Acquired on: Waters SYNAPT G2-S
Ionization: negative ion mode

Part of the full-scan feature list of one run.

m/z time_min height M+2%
333.206 8.79 2.2e3 -
926.516 8.79 1.6e3 -
743.359 8.79 1.5e3 -
859.521 8.79 9.6e2 -
810.524 8.79 6.2e2 -
256.847 8.79 5.7e2 -
815.542 8.79 5.7e2 -
892.468 8.79 4.4e2 -
795.570 8.82 1.7e3 -
898.480 8.82 1.6e3 -
792.528 8.82 1.5e3 -
797.370 8.82 1.2e3 -
564.329 8.82 1.2e3 -
184.002 8.82 9.9e2 -
834.526 8.82 9.8e2 -
942.474 8.82 9.8e2 -
206.897 8.82 6.5e2 -
780.551 8.82 6.0e2 -
833.502 8.82 5.5e2 -
371.156 8.82 5.0e2 -
559.324 8.83 3.6e3 -
777.544 8.83 1.9e3 -
699.334 8.83 1.8e3 -
747.562 8.83 1.4e3 -
483.150 8.83 5.9e2 -
860.537 8.83 5.8e2 -
856.597 8.85 2.9e3 -
439.245 8.85 1.9e3 -
99.926 8.85 1.3e3 -
519.148 8.85 9.6e2 -
844.562 8.85 6.0e2 -
853.400 8.85 5.5e2 -
881.425 8.85 5.1e2 -
453.282 8.85 4.0e2 -
327.233 8.87 2.2e3 -
647.377 8.87 2.1e3 -
747.391 8.87 1.8e3 -
241.574 8.87 1.6e3 -
855.442 8.87 1.3e3 -
841.395 8.87 1.2e3 -
689.291 8.87 1.0e3 -
813.364 8.87 9.3e2 -
864.574 8.87 8.8e2 -
715.365 8.87 7.2e2 -
687.541 8.87 7.0e2 -
437.236 8.87 7.0e2 -
566.344 8.87 6.6e2 -
827.381 8.87 6.2e2 -
947.506 8.87 6.1e2 -
853.393 8.87 5.0e2 -
759.355 8.87 4.8e2 -
575.258 8.88 1.7e3 -
279.233 8.88 1.6e3 -
348.221 8.88 1.1e3 -
655.196 8.88 8.9e2 -
713.331 8.88 6.5e2 -
933.528 8.88 5.2e2 -
997.506 8.88 4.2e2 -
377.109 8.90 2.0e3 -
389.197 8.90 1.2e3 -
413.158 8.90 1.0e3 -
335.142 8.90 8.7e2 -
492.316 8.90 8.7e2 -
247.072 8.90 8.3e2 -
407.142 8.90 8.2e2 -
970.500 8.90 5.8e2 -
565.321 8.90 4.5e2 -
315.196 8.92 2.7e3 -
1062.771 8.92 2.4e3 26
335.222 8.92 1.6e3 -
362.161 8.92 1.2e3 -
1056.724 8.92 1.1e3 -
401.191 8.92 1.0e3 -
481.146 8.92 8.5e2 -
823.386 8.92 8.3e2 -
927.519 8.92 8.0e2 -
529.311 8.92 7.3e2 -
1058.737 8.92 6.7e2 -
645.343 8.92 6.0e2 -
552.271 8.94 1.1e3 -
469.255 8.94 8.9e2 -
899.578 8.94 7.7e2 -
833.597 8.94 6.6e2 -
872.497 8.94 6.2e2 -
627.360 8.94 5.7e2 -
799.382 8.94 4.6e2 -
118.928 8.94 4.6e2 -
831.495 8.95 3.0e3 -
657.323 8.95 2.6e3 -
877.575 8.95 2.1e3 -
793.549 8.95 1.9e3 -
528.272 8.95 1.9e3 -
791.380 8.95 1.8e3 -
476.277 8.95 1.5e3 -
1062.676 8.95 1.4e3 -
280.193 8.95 1.0e3 -
566.286 8.95 9.5e2 -
820.565 8.95 9.0e2 -
502.289 8.95 8.2e2 -
337.237 8.95 7.6e2 -
729.343 8.95 7.2e2 -
1032.725 8.95 6.4e2 -
79.958 8.95 6.3e2 -
780.558 8.95 6.0e2 -
277.726 8.95 5.8e2 -
746.556 8.95 5.7e2 -
330.264 8.95 5.5e2 -
1102.726 8.95 5.4e2 -
523.244 8.95 4.8e2 -
1008.727 8.95 4.8e2 -
811.383 8.95 4.6e2 -
328.234 8.95 4.1e2 -
685.318 8.97 3.4e3 -
750.539 8.97 2.2e3 -
381.227 8.97 1.8e3 -
714.504 8.97 1.4e3 -
454.223 8.97 1.4e3 -
303.233 8.97 1.4e3 -
289.184 8.97 1.3e3 -
781.374 8.97 1.3e3 -
542.288 8.97 1.3e3 -
1060.755 8.97 1.2e3 -
1086.771 8.97 1.2e3 -
718.533 8.97 1.1e3 -
323.168 8.97 1.1e3 -
277.700 8.97 9.7e2 -
504.307 8.97 8.8e2 -
572.335 8.97 8.7e2 -
319.194 8.97 8.1e2 -
819.568 8.97 7.9e2 -
1088.690 8.97 7.9e2 86
748.565 8.97 7.3e2 -
814.532 8.97 7.0e2 -
688.489 8.97 6.3e2 -
818.507 8.97 5.7e2 -
772.514 8.97 4.7e2 -
743.485 8.97 4.3e2 -
748.490 8.97 4.1e2 -
620.352 8.97 3.7e2 -
1110.770 8.97 3.6e2 -
741.344 9.00 2.9e3 -
585.340 9.00 2.8e3 -
711.334 9.00 2.6e3 -
433.234 9.00 2.4e3 -
475.261 9.00 2.2e3 -
542.249 9.00 2.2e3 -
590.249 9.00 2.1e3 -
816.571 9.00 1.1e3 -
775.532 9.00 5.7e2 -
795.350 9.00 5.2e2 -
963.503 9.00 4.6e2 -
432.220 9.02 3.1e3 -
871.458 9.02 1.8e3 -
711.206 9.02 1.5e3 -
671.212 9.02 1.4e3 -
892.527 9.02 6.7e2 -
824.389 9.02 5.6e2 -
928.442 9.02 5.2e2 -
565.329 9.02 5.1e2 -
783.389 9.02 4.6e2 -
785.371 9.02 4.6e2 -
465.260 9.02 4.5e2 -
879.590 9.03 2.0e3 -
558.289 9.03 1.6e3 -
645.326 9.03 8.2e2 -
612.345 9.03 6.0e2 -
807.582 9.03 5.9e2 -
793.333 9.03 5.4e2 -
839.417 9.03 4.7e2 -
743.359 9.05 1.8e3 -
393.294 9.05 1.1e3 -
314.168 9.05 1.0e3 -
411.092 9.05 8.4e2 -
430.263 9.05 6.4e2 -
258.085 9.05 5.1e2 -
850.483 9.05 4.9e2 -
840.530 9.05 4.8e2 -
1094.735 9.05 3.7e2 -
673.318 9.07 4.0e3 -
379.155 9.07 3.9e3 -
1068.725 9.07 2.2e3 56
451.085 9.07 1.3e3 -
889.446 9.07 9.0e2 -
1096.754 9.07 8.2e2 -
873.561 9.07 5.5e2 -
756.551 9.07 4.7e2 -
1120.749 9.07 4.3e2 -
1091.710 9.07 3.8e2 -
183.012 9.08 2.0e3 -
611.340 9.08 1.7e3 -
459.229 9.08 1.1e3 -
199.090 9.08 1.0e3 -
864.434 9.08 8.5e2 -
1066.710 9.08 5.9e2 -
923.577 9.08 5.4e2 -
719.536 9.08 5.2e2 -
481.234 9.10 1.8e3 -
436.252 9.10 1.4e3 -
749.405 9.10 1.2e3 -
924.496 9.10 1.2e3 -
